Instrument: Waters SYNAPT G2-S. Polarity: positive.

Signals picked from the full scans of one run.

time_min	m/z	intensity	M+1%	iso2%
7.56	149.060	2.4e3	-	-
7.56	346.310	7.6e2	-	-
7.56	323.161	5.0e2	-	-
7.56	304.299	3.5e2	-	-
7.56	357.171	2.9e2	-	-
7.59	307.188	1.5e3	21	-
7.59	435.198	1.1e3	-	-
7.59	413.139	3.2e2	-	-
7.61	266.208	9.7e2	-	-
7.61	227.201	3.0e2	-	-
7.63	375.213	1.5e3	-	-
7.63	359.241	1.5e3	-	-
7.63	337.259	7.0e2	-	-
7.64	228.268	5.8e2	-	-
7.71	212.237	4.0e2	-	-
7.73	732.544	8.1e2	-	-
7.73	242.283	4.8e2	-	-
7.75	272.295	4.2e2	-	-
7.76	823.315	3.1e3	-	-
7.76	839.285	2.3e3	-	-
7.76	397.163	3.2e2	-	-
7.78	818.356	1.9e3	33	-
7.78	974.492	1.2e3	-	-
7.80	139.988	3.9e2	-	-
7.83	337.273	7.3e2	-	-
7.83	357.170	7.0e2	22	-
7.83	329.207	3.0e2	-	-
7.84	321.205	3.0e2	-	-
7.88	975.493	5.5e2	-	-
7.88	255.279	3.4e2	-	-
7.90	568.339	1.2e3	-	-
7.90	348.326	3.0e2	-	-
7.91	314.284	1.3e3	-	-
7.91	269.208	3.8e2	-	-
7.91	388.341	3.4e2	-	-
7.93	974.501	9.7e2	-	-
7.93	212.238	5.4e2	-	-
7.95	289.153	2.8e3	-	-
7.95	347.125	9.1e2	-	-
7.95	790.587	6.9e2	44	-
7.95	363.100	5.1e2	-	-
7.96	374.343	4.3e2	-	-
7.98	975.501	6.7e2	30	-
7.98	263.198	3.6e2	-	-
8.00	212.237	8.6e2	14	-
8.00	119.086	6.2e2	-	-
8.02	792.592	5.8e2	-	-
8.02	413.135	5.3e2	-	-
8.05	296.295	2.5e3	-	-
8.07	479.265	3.2e2	-	-
8.10	105.034	6.5e2	-	-
8.10	810.423	3.4e2	-	-
8.10	103.956	2.9e2	-	-
8.11	240.269	4.6e3	-	-
8.11	381.109	1.8e3	31	6
8.11	163.076	9.0e2	-	-
8.11	608.400	4.6e2	-	-
8.13	283.263	2.4e3	-	-
8.13	335.219	1.1e3	35	-
8.13	577.204	9.0e2	-	-
8.13	587.365	8.1e2	74	-
8.13	351.193	6.0e2	-	-
8.13	848.630	3.7e2	-	-
8.15	269.208	1.1e3	-	-
8.15	565.353	1.0e3	-	-
8.15	287.313	8.5e2	-	-
8.15	521.322	4.5e2	-	-
8.15	543.337	3.6e2	-	-
8.15	672.413	3.3e2	-	-
8.16	286.310	2.5e3	-	-
8.16	820.560	1.4e3	37	-
8.16	733.504	7.3e2	-	-
8.16	864.587	5.2e2	-	-
8.16	664.463	4.7e2	-	-
8.16	445.256	4.6e2	-	-
8.16	313.273	4.4e2	-	-
8.18	395.206	5.9e3	23	-
8.18	473.308	5.7e3	25	4
8.18	732.509	5.1e3	36	11
8.18	484.254	3.1e3	-	-
8.18	776.535	2.7e3	36	8
8.18	489.282	2.5e3	9	-
8.18	451.326	1.9e3	36	-
8.18	429.281	1.6e3	21	-
8.18	507.180	1.2e3	-	-
8.18	467.226	8.8e2	-	-
8.18	709.412	8.5e2	38	-
8.18	671.455	8.1e2	-	-
8.18	693.440	4.6e2	-	-
8.18	715.481	4.5e2	-	-
8.18	468.354	3.5e2	-	-
8.18	753.435	3.5e2	-	-
8.18	754.439	2.9e2	-	-
8.20	227.201	3.4e3	13	-
8.20	149.023	1.5e3	-	-
8.20	400.341	1.3e3	-	-
8.20	665.386	1.1e3	41	21
8.20	353.097	1.1e3	-	-
8.20	792.596	5.5e2	-	-
8.20	532.381	4.3e2	-	-
